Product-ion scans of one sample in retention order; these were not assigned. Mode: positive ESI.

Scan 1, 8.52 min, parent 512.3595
**intense (over 40%)** 200.130,238.145,144.066,284.146,127.042
**moderate (10 to 40%)** 109.029,266.140,182.080,285.152,294.206

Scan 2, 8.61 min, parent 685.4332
**intense (over 40%)** 685.431
**moderate (10 to 40%)** 494.261,326.279,682.420,325.210,402.327,495.274,264.259,574.411,683.416

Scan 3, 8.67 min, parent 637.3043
**intense (over 40%)** 581.245,525.184,393.087,637.304,337.025
**moderate (10 to 40%)** 582.245,264.269,394.082,447.288,184.080

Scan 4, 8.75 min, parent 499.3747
**intense (over 40%)** 236.129,190.122,254.139
**moderate (10 to 40%)** 163.113,208.134,234.118,218.118,255.137,162.130,181.125

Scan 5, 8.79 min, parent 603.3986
**intense (over 40%)** 603.403
**moderate (10 to 40%)** 409.277,543.378,389.212,544.376,325.214,292.158,543.458,221.081,334.139

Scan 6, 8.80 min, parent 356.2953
**intense (over 40%)** 356.297
**moderate (10 to 40%)** 131.092,172.080,318.133,159.071,173.082
**faint (up to 10%)** 141.132,80.907,225.162,99.030

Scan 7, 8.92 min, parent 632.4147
**intense (over 40%)** 632.413
**moderate (10 to 40%)** 572.392,520.286,223.097,576.391,460.267,630.405,216.133
**faint (up to 10%)** 251.091,264.268

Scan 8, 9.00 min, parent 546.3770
**intense (over 40%)** 546.375,435.253
**moderate (10 to 40%)** 432.238,544.359,434.250,543.386,378.235,225.076,203.213,433.238

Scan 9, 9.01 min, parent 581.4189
**intense (over 40%)** 264.271,421.256,325.214,317.189,409.272,223.148,307.208,326.217
**moderate (10 to 40%)** 368.214,363.263

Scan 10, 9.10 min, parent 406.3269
**intense (over 40%)** 125.003,283.270,360.317,291.204,359.312,251.148,387.291,182.027,135.117,224.048

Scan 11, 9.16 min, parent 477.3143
**intense (over 40%)** 477.309,348.141
**moderate (10 to 40%)** 347.142,291.079,459.303,403.205,404.210,460.305,475.376,365.193

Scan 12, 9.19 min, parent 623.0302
**intense (over 40%)** 623.030
**moderate (10 to 40%)** 260.167,621.400,621.363,540.009,298.165,620.384,620.488,604.603,308.148

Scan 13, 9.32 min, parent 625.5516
**intense (over 40%)** 622.031,623.033
**moderate (10 to 40%)** 351.300,540.003,115.087,264.268,265.269,284.154,568.413,369.317

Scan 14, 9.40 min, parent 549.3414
**intense (over 40%)** 183.068,185.082,264.270,549.338,139.078,439.228,167.072,325.092,437.215,265.071

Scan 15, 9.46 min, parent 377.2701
**intense (over 40%)** 149.025
**moderate (10 to 40%)** 150.027,123.119,210.982,136.119
**faint (up to 10%)** 96.083,116.106,166.119,185.060,375.378

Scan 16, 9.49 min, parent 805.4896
**intense (over 40%)** 184.075
**moderate (10 to 40%)** 415.177,625.504,471.242,661.617
**faint (up to 10%)** 104.107,185.080,459.275,288.193,362.193

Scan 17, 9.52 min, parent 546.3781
**intense (over 40%)** 546.379
**moderate (10 to 40%)** 209.086,183.067,434.250,544.359,137.059,489.312,185.083,165.057,377.195

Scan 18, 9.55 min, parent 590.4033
**intense (over 40%)** 590.402,478.279
**moderate (10 to 40%)** 177.090,479.283,310.310,587.545,311.305,193.137,238.727,307.185

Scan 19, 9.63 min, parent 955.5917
**intense (over 40%)** 955.588
**moderate (10 to 40%)** 288.195,259.171
**faint (up to 10%)** 240.101,679.914,118.087,132.102,211.086,289.200,366.115

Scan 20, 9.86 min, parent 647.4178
**intense (over 40%)** 260.166,647.417
**moderate (10 to 40%)** 587.401,645.437,235.134,261.173,234.156,331.203,264.272,538.339

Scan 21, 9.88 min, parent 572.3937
**intense (over 40%)** 572.393,248.129
**moderate (10 to 40%)** 266.138,460.268,400.246,512.375,239.056,177.090,461.300,265.114

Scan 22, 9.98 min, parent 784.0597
**intense (over 40%)** 184.075
**moderate (10 to 40%)** 291.218,215.144,689.643,87.048,186.127,175.134,690.651,117.091,781.553

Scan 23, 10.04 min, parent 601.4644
**intense (over 40%)** 601.465
**moderate (10 to 40%)** 421.257,322.169,473.315,235.141,363.158,230.192,434.372,599.529
**faint (up to 10%)** 93.083

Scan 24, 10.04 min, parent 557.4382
**intense (over 40%)** 557.437
**faint (up to 10%)** 555.386,531.073,98.108,540.366,260.170,281.267,132.107,262.250,306.095

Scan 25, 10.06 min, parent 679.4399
**intense (over 40%)** 679.437
**moderate (10 to 40%)** 677.418,239.091,193.089,221.084,353.208,535.467,233.182,353.159,313.166

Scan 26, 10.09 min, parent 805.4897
**intense (over 40%)** 415.178,471.240,527.302
**moderate (10 to 40%)** 184.076,416.181,619.288,528.306,675.353,563.231,581.245

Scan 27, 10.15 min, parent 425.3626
**intense (over 40%)** 425.362
**faint (up to 10%)** 177.166,173.091,400.165,413.262,190.135,311.152,182.089,82.075,170.156

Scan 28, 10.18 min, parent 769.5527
**intense (over 40%)** 334.165,352.179
**moderate (10 to 40%)** 627.535,353.175,306.179,602.376,408.241,430.298,332.146,409.237

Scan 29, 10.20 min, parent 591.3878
**intense (over 40%)** 591.387,213.079,310.312
**moderate (10 to 40%)** 419.240,479.259,211.062,327.340,367.138,311.316,294.137

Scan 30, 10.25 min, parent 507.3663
**intense (over 40%)** 507.366
**moderate (10 to 40%)** 395.244,135.077,505.345,254.255,242.284,271.276,202.112,349.229,396.260

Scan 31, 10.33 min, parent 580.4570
**intense (over 40%)** 264.125,220.098,262.107,218.119
**moderate (10 to 40%)** 236.132,264.272,265.123,192.139,107.050,441.226

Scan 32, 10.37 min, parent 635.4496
**intense (over 40%)** 635.450,633.437
**moderate (10 to 40%)** 521.309,264.270,523.325,409.182,391.179,524.323,419.240,263.252

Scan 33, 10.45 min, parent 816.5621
**intense (over 40%)** 184.077,816.562
**moderate (10 to 40%)** 814.542,264.264,616.604,265.266,676.659,813.552,369.160,197.094

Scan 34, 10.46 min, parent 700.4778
**intense (over 40%)** 184.075,700.475
**moderate (10 to 40%)** 563.501,115.076,563.544,320.152,588.344
**faint (up to 10%)** 157.101,365.165,186.124

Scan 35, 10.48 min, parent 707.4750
**intense (over 40%)** 707.475,184.075
**moderate (10 to 40%)** 563.503,646.462,564.510,185.080,326.157,605.558,117.091,624.488

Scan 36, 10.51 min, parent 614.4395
**intense (over 40%)** 614.441
**moderate (10 to 40%)** 390.186,502.315,503.318,353.364,296.178,153.034,264.269,193.085,221.113

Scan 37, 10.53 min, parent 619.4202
**intense (over 40%)** 619.419
**moderate (10 to 40%)** 540.012,475.999,617.458,477.988,616.479,415.971,394.408,541.041,486.676

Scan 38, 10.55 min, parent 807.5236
**intense (over 40%)** 807.523,805.511,184.074
**moderate (10 to 40%)** 705.540,803.577,749.511,689.633,146.984,625.510,769.465

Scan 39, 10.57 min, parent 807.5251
**intense (over 40%)** 807.520,184.076
**moderate (10 to 40%)** 200.119,203.130,747.498,233.181,388.242,805.512,81.014,343.182

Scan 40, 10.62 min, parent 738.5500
**intense (over 40%)** 738.550
**moderate (10 to 40%)** 184.074,736.453,736.493,164.011
**faint (up to 10%)** 735.445,575.518,697.467,391.274,695.460

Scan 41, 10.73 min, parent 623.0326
**intense (over 40%)** 540.001,264.269,621.420,282.282,620.366,393.972,289.943,477.989,621.364,623.035

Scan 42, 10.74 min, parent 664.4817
**intense (over 40%)** 662.498,664.483
**moderate (10 to 40%)** 264.271,552.355,550.370,265.273,551.371,662.615,282.276,436.272

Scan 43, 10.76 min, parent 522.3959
**intense (over 40%)** 260.166
**moderate (10 to 40%)** 261.171,288.191
**faint (up to 10%)** 261.202,262.175,109.104,282.281,311.138,381.333,522.399

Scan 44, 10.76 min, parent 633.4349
**intense (over 40%)** 633.437,521.304,264.271
**moderate (10 to 40%)** 631.407,617.423,282.277,631.476,631.568,265.271,282.037

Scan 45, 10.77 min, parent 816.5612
**intense (over 40%)** 816.561,814.541
**moderate (10 to 40%)** 184.076,815.050,650.484,323.111,391.293,283.122,604.607,81.068

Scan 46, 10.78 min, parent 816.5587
**intense (over 40%)** 816.560
**moderate (10 to 40%)** 814.542,184.077,757.537
**faint (up to 10%)** 264.279,283.123,281.107,815.039,701.497,759.494

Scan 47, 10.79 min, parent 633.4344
**intense (over 40%)** 633.436
**moderate (10 to 40%)** 521.315,264.269,282.283,522.315,577.385,252.270,368.386,631.419,255.855

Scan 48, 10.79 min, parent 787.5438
**intense (over 40%)** 787.548,184.076
**moderate (10 to 40%)** 185.081,705.560,727.523,559.526,785.515,215.097,336.199,203.132

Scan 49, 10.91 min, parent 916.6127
**intense (over 40%)** 916.615
**moderate (10 to 40%)** 378.192,225.171,914.642,87.110,805.508,357.247,586.928,901.866,602.006

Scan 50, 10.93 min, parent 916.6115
**intense (over 40%)** 916.613
**moderate (10 to 40%)** 914.590,131.036,914.715,744.444,913.762,487.326,551.589,856.606,859.595

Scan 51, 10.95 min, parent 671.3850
**intense (over 40%)** 671.387
**moderate (10 to 40%)** 313.181,288.200,668.705,647.907,463.225,541.080,267.153,314.201,668.620

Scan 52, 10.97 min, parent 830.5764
**intense (over 40%)** 830.576
**moderate (10 to 40%)** 334.165,828.570
**faint (up to 10%)** 770.554,184.073,771.553,659.435,249.079,341.185,709.035

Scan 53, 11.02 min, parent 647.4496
**intense (over 40%)** 647.450,229.072
**moderate (10 to 40%)** 211.060,264.270,193.050,190.125,535.321,304.152,282.281,286.150

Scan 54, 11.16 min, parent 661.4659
**intense (over 40%)** 661.461,477.318
**moderate (10 to 40%)** 659.519,495.259,549.336,569.670,120.085,468.341,607.397,137.106

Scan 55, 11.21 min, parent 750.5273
**intense (over 40%)** 748.521,747.499
**moderate (10 to 40%)** 746.541,689.508,251.095,750.520,269.102,607.552,688.503,666.520

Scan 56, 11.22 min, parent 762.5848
**intense (over 40%)** 184.076,762.588
**moderate (10 to 40%)** 164.008,650.458,185.077,645.547,760.576
**faint (up to 10%)** 205.917,206.148,300.053

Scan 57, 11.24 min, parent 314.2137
**intense (over 40%)** 175.064,314.216
**moderate (10 to 40%)** 146.064,188.073,186.055,176.064,147.073,202.088,160.040,187.059

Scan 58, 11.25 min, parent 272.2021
**intense (over 40%)** 175.064
**moderate (10 to 40%)** 272.200,159.068,146.062,147.070,188.068,160.073,172.079,189.081,162.061

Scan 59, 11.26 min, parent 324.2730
**intense (over 40%)** 324.270
**moderate (10 to 40%)** 112.021,119.063,126.039,263.165,99.016,186.219,175.113,134.095,128.057

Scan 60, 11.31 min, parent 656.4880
**intense (over 40%)** 656.489
**moderate (10 to 40%)** 544.360,225.078,546.374,654.517,545.363,207.068,547.390,588.539,432.243

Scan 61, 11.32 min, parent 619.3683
**intense (over 40%)** 619.370
**moderate (10 to 40%)** 478.001,393.970,617.368,617.427,540.005,574.374,516.307,187.025,137.134

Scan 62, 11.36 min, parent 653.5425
**intense (over 40%)** 264.125,544.363,262.107
**moderate (10 to 40%)** 432.234,280.117,545.362,225.078,282.135,546.381,190.123

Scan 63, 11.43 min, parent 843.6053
**intense (over 40%)** 843.605
**moderate (10 to 40%)** 117.096,200.118,783.588,341.197,340.111,258.171,87.046,391.190,219.174

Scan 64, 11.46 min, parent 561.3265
**intense (over 40%)** 561.325,559.521,559.386
**moderate (10 to 40%)** 299.310,516.322,209.113,282.285,558.495,548.094,322.317

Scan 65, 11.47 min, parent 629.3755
**intense (over 40%)** 629.376
**moderate (10 to 40%)** 100.081,555.317,326.172
**faint (up to 10%)** 115.087,540.414,559.505,627.629,291.215,81.080

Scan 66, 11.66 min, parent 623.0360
**intense (over 40%)** 623.034,455.982,540.008,477.996,415.973,264.271,620.364,413.977
**moderate (10 to 40%)** 475.985,619.382

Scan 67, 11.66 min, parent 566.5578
**intense (over 40%)** 282.282,264.273
**moderate (10 to 40%)** 310.315,327.337,265.274,281.298,281.934,371.211,252.269,309.332

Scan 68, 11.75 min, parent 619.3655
**intense (over 40%)** 619.363,540.006
**moderate (10 to 40%)** 455.979,477.983,540.075,187.020,196.143,285.966,264.261,175.202

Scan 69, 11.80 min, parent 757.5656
**intense (over 40%)** 757.566,184.073
**moderate (10 to 40%)** 299.066,225.048,355.070,360.021,221.079,285.005,281.060,239.095

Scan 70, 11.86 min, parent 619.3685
**intense (over 40%)** 619.370,540.002
**moderate (10 to 40%)** 617.467,123.123,282.278,149.094,594.906,356.274,445.278,573.353

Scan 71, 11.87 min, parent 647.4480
**intense (over 40%)** 608.419,647.440
**moderate (10 to 40%)** 264.271,591.389,535.327,536.338,342.159,435.243,576.490,609.424

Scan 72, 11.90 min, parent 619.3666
**intense (over 40%)** 619.367,617.400,511.265,331.957,558.024,491.302,444.758,540.009,190.162,561.187

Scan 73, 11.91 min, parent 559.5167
**intense (over 40%)** 559.515
**moderate (10 to 40%)** 516.347,515.317,98.057,178.125,243.284,297.109,336.334,557.430,195.098

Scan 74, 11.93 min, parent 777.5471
**intense (over 40%)** 777.544
**moderate (10 to 40%)** 775.533,267.087,285.092,774.531,717.525,666.417,259.181,299.068,131.030

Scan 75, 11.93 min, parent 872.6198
**intense (over 40%)** 872.626
**moderate (10 to 40%)** 870.604,644.450,288.194,417.263,808.613,389.261,108.057,642.728,198.993

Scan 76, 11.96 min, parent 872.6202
**intense (over 40%)** 872.617
**moderate (10 to 40%)** 87.046,420.202,455.287,382.179,870.712,635.237,200.122,431.266,117.091

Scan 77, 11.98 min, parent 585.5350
**intense (over 40%)** 585.534
**moderate (10 to 40%)** 474.318,137.139,265.181,280.254
**faint (up to 10%)** 582.872,135.112,465.392,337.283,458.407

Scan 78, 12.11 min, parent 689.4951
**intense (over 40%)** 689.496
**moderate (10 to 40%)** 577.375,538.658,463.377,550.501,97.103,686.442,686.598,641.746,357.055

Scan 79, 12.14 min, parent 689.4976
**intense (over 40%)** 689.498
**moderate (10 to 40%)** 577.370,549.492,686.530,551.506,184.112,283.267,686.423,465.245,466.252

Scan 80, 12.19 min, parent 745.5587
**intense (over 40%)** 745.553
**moderate (10 to 40%)** 605.550,604.541,311.295,701.435,633.436,683.512,619.533,630.981,221.135

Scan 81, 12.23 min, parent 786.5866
**intense (over 40%)** 786.585
**moderate (10 to 40%)** 184.076,784.579,87.047,600.489,576.404,249.164,609.230,157.099,351.204

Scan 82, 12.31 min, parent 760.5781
**intense (over 40%)** 184.074
**moderate (10 to 40%)** 429.086,757.567,239.094,355.059,281.049,299.056,359.032,430.103,206.145

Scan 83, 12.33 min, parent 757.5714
**intense (over 40%)** 757.567,184.074
**moderate (10 to 40%)** 645.447,281.049,239.095,351.249,431.220,184.976,690.670,753.621

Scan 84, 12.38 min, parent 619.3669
**intense (over 40%)** 619.371
**moderate (10 to 40%)** 282.281,478.000,242.281,186.013,250.250,187.943,573.387,457.972,312.253

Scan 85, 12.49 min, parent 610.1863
**intense (over 40%)** 355.072
**moderate (10 to 40%)** 299.065,281.052,357.071,356.073,285.013,149.045,221.086,300.067,418.994

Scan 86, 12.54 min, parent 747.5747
**intense (over 40%)** 747.573
**moderate (10 to 40%)** 605.550,636.447,745.557,745.635,606.555,261.151,87.041,131.037,229.141

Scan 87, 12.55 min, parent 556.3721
**intense (over 40%)** 87.046,554.455,553.343,261.170,52.939,553.414,173.060,177.118,175.140,327.207

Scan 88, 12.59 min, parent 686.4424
**intense (over 40%)** 560.494,561.498
**moderate (10 to 40%)** 241.061,577.364,428.896,242.285,175.135,242.071,549.470,221.044

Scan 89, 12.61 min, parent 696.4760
**intense (over 40%)** 560.500,561.504
**moderate (10 to 40%)** 552.502,560.705,562.498,88.049,560.594,694.625,158.878,229.140

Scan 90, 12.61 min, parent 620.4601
**intense (over 40%)** 560.502
**moderate (10 to 40%)** 561.509,617.510,618.471,80.946,540.002,618.593,558.014,475.995,617.910

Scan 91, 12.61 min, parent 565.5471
**intense (over 40%)** 264.267,282.282
**moderate (10 to 40%)** 265.271,283.282,562.544,253.269,252.270,198.194,282.314,563.512

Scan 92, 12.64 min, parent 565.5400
**intense (over 40%)** 264.271
**moderate (10 to 40%)** 282.279,264.302,310.310,265.271,353.239,252.269,171.128,135.119
**faint (up to 10%)** 546.527

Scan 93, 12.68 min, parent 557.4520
**intense (over 40%)** 301.214,123.085,225.132,289.199
**moderate (10 to 40%)** 515.322,302.213,393.409,150.070,555.452,254.257

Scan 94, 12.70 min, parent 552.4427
**intense (over 40%)** 288.196,550.628
**moderate (10 to 40%)** 289.202
**faint (up to 10%)** 87.047,144.078,440.288,215.091,179.137,84.115,165.012

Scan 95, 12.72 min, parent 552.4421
**intense (over 40%)** 288.197
**moderate (10 to 40%)** 550.631,289.200
**faint (up to 10%)** 172.075,270.189,313.175,115.958,290.206,126.926,135.084

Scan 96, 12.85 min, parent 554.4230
**intense (over 40%)** 288.197,289.199
**moderate (10 to 40%)** 551.627,264.266,313.185,130.065,205.111,226.255,459.961,85.099

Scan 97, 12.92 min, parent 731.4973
**intense (over 40%)** 686.440,687.444
**moderate (10 to 40%)** 688.444,685.434
**faint (up to 10%)** 689.445,184.075,670.615,690.430,677.274,551.341

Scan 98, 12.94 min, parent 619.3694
**intense (over 40%)** 619.368
**moderate (10 to 40%)** 560.500,616.572,558.024,573.357,314.203,616.509,248.026,540.025,204.980

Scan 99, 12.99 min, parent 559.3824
**intense (over 40%)** 559.384,557.582,515.320
**moderate (10 to 40%)** 227.082,516.336,265.272,556.827,515.437,557.357,540.050

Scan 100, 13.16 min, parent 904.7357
**intense (over 40%)** 242.286
**moderate (10 to 40%)** 607.390,663.451,664.463,244.167,627.537,608.391,203.131,665.676,562.894

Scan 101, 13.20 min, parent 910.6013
**intense (over 40%)** 247.167,577.519,124.088
**moderate (10 to 40%)** 248.171,578.524,283.022,162.078,286.991,339.291,907.520

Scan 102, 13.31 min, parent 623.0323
**intense (over 40%)** 623.032,540.006,558.018
**moderate (10 to 40%)** 415.985,477.990,282.276,268.822,525.613,315.840,369.371

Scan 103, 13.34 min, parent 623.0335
**intense (over 40%)** 540.006,558.010,623.032
**moderate (10 to 40%)** 477.992,475.999,415.974,456.000,174.110,264.274,265.330

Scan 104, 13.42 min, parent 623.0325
**intense (over 40%)** 540.007,623.033
**moderate (10 to 40%)** 477.990,393.971,558.020,541.007,415.974,331.952,475.997,455.988

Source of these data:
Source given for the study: Homo sapiens
Mass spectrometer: maXis
Preparation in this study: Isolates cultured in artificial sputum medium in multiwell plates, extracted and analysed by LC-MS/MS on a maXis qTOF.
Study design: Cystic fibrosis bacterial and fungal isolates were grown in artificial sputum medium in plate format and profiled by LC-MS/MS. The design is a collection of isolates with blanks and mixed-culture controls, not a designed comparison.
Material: culture
Medium: artificial sputum medium
Title: CF Strains ASM Media
Keywords: Cystic Fibrosis, isolates, pathogen
